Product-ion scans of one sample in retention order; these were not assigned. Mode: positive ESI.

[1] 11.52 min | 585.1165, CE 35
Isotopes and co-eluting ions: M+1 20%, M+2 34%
> 70 % at m/z 527.246.

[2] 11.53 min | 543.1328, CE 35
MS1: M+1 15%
> 70 % at m/z 512.203 416.773.
30–70 % at m/z 426.879 424.927 414.775 406.864.
10–30 % at m/z 513.451 504.459 475.801 426.056 423.041 395.340 365.148 288.332.
≤ 10 % at m/z 525.289 497.009 484.900 483.418 482.723 458.683 456.836 410.652 408.812 400.839 381.053 379.188 356.728 317.146 310.949 285.000 280.206 190.810.

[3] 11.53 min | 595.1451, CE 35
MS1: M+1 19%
> 70 % at m/z 527.217.
30–70 % at m/z 549.148.
10–30 % at m/z 488.953.
≤ 10 % at m/z 478.866 476.787 429.241 386.981.

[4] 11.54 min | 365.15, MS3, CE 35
> 70 % at m/z 305.152 202.971.
30–70 % at m/z 347.167.
10–30 % at m/z 335.174 245.012.
≤ 10 % at m/z 275.150 185.094 94.529.

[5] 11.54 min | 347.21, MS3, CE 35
> 70 % at m/z 185.046.
30–70 % at m/z 317.275 202.932.
10–30 % at m/z 334.540.
≤ 10 % at m/z 259.370.

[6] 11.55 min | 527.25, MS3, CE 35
> 70 % at m/z 365.264.
30–70 % at m/z 467.164 347.182.
10–30 % at m/z 509.194.
≤ 10 % at m/z 305.161.

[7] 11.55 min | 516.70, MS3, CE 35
> 70 % at m/z 398.851.
30–70 % at m/z 448.658 400.724 388.753.
≤ 10 % at m/z 390.876 319.801.

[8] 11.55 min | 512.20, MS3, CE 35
> 70 % at m/z 365.358.
≤ 10 % at m/z 401.886 279.559.

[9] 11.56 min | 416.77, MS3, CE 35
> 70 % at m/z 291.009.

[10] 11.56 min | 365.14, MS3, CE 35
> 70 % at m/z 305.076 203.121.
30–70 % at m/z 347.188.
10–30 % at m/z 245.120.
≤ 10 % at m/z 335.274 184.924.

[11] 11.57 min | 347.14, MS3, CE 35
> 70 % at m/z 184.997.
10–30 % at m/z 292.879.
≤ 10 % at m/z 330.158 329.059 259.093.

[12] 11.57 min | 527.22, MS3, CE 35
> 70 % at m/z 365.196.
30–70 % at m/z 467.278 347.128.
10–30 % at m/z 509.225.
≤ 10 % at m/z 409.037 407.088 304.976.

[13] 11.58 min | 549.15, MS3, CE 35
> 70 % at m/z 387.027.
30–70 % at m/z 489.126 326.737.
10–30 % at m/z 428.972 369.363 351.208 267.169 207.135.
≤ 10 % at m/z 531.116 459.452 225.119 165.060.

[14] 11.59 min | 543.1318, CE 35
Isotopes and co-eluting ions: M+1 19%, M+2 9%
> 70 % at m/z 425.184 365.191.
30–70 % at m/z 422.979.
10–30 % at m/z 514.545 507.396 506.778 445.022 387.083 338.040 280.273.
≤ 10 % at m/z 512.368 485.322 469.248 446.817 444.368 427.307 416.938 411.243 396.974 381.163 369.305 345.103 244.118 223.974.

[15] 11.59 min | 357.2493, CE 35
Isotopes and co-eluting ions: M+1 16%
> 70 % at m/z 229.205.
30–70 % at m/z 298.268.
10–30 % at m/z 258.215.
≤ 10 % at m/z 339.374 170.038 151.806 142.075.

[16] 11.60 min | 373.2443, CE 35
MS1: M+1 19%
> 70 % at m/z 343.293.
10–30 % at m/z 314.286.
≤ 10 % at m/z 245.229.

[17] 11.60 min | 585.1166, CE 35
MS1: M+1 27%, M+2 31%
> 70 % at m/z 527.247.

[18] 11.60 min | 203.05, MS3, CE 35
> 70 % at m/z 173.200.
30–70 % at m/z 112.761 83.093.
10–30 % at m/z 143.091.

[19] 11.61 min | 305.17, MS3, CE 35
> 70 % at m/z 244.971.
10–30 % at m/z 286.972 142.810.
≤ 10 % at m/z 186.093 185.014.

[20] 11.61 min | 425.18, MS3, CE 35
> 70 % at m/z 365.406.
10–30 % at m/z 129.284.
≤ 10 % at m/z 206.853.

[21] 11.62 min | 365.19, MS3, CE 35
> 70 % at m/z 203.053.

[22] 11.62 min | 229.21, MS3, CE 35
> 70 % at m/z 142.045.
10–30 % at m/z 169.796 123.824.
≤ 10 % at m/z 113.854 70.063.

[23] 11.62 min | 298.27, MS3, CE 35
> 70 % at m/z 151.983.
10–30 % at m/z 280.226 235.003 123.970.
≤ 10 % at m/z 262.118 129.061.

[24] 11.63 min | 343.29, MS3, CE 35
> 70 % at m/z 280.208 270.201 215.209 183.040.
30–70 % at m/z 325.348 266.182 201.100.
10–30 % at m/z 294.260 258.224 252.174 175.077 155.987 155.014.
≤ 10 % at m/z 326.229 284.155 262.331 246.411 239.311 226.345 195.089 169.026 142.775 128.882 127.991.

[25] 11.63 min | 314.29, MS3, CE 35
> 70 % at m/z 158.071.
30–70 % at m/z 186.013.
10–30 % at m/z 296.209 278.242 226.007.
≤ 10 % at m/z 242.072 155.461 128.953.

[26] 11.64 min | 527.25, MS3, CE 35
> 70 % at m/z 365.182 347.110.
30–70 % at m/z 467.232.
10–30 % at m/z 509.285.
≤ 10 % at m/z 305.126.

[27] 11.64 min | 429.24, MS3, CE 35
> 70 % at m/z 307.103.
30–70 % at m/z 339.041.
10–30 % at m/z 268.774 248.888 224.866.

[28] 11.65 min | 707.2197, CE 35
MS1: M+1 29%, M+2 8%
> 70 % at m/z 365.162.

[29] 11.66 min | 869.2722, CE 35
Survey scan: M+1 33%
> 70 % at m/z 527.261.
≤ 10 % at m/z 824.038.

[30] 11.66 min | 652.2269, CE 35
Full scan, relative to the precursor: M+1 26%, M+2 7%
> 70 % at m/z 527.316.
10–30 % at m/z 325.120.

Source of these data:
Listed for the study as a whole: food metagenome, blank sample
Mass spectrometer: LTQ-FT (Thermo Fisher Scientific)
Run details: organism: food metagenome; food: Pork sausage Vienna
Project: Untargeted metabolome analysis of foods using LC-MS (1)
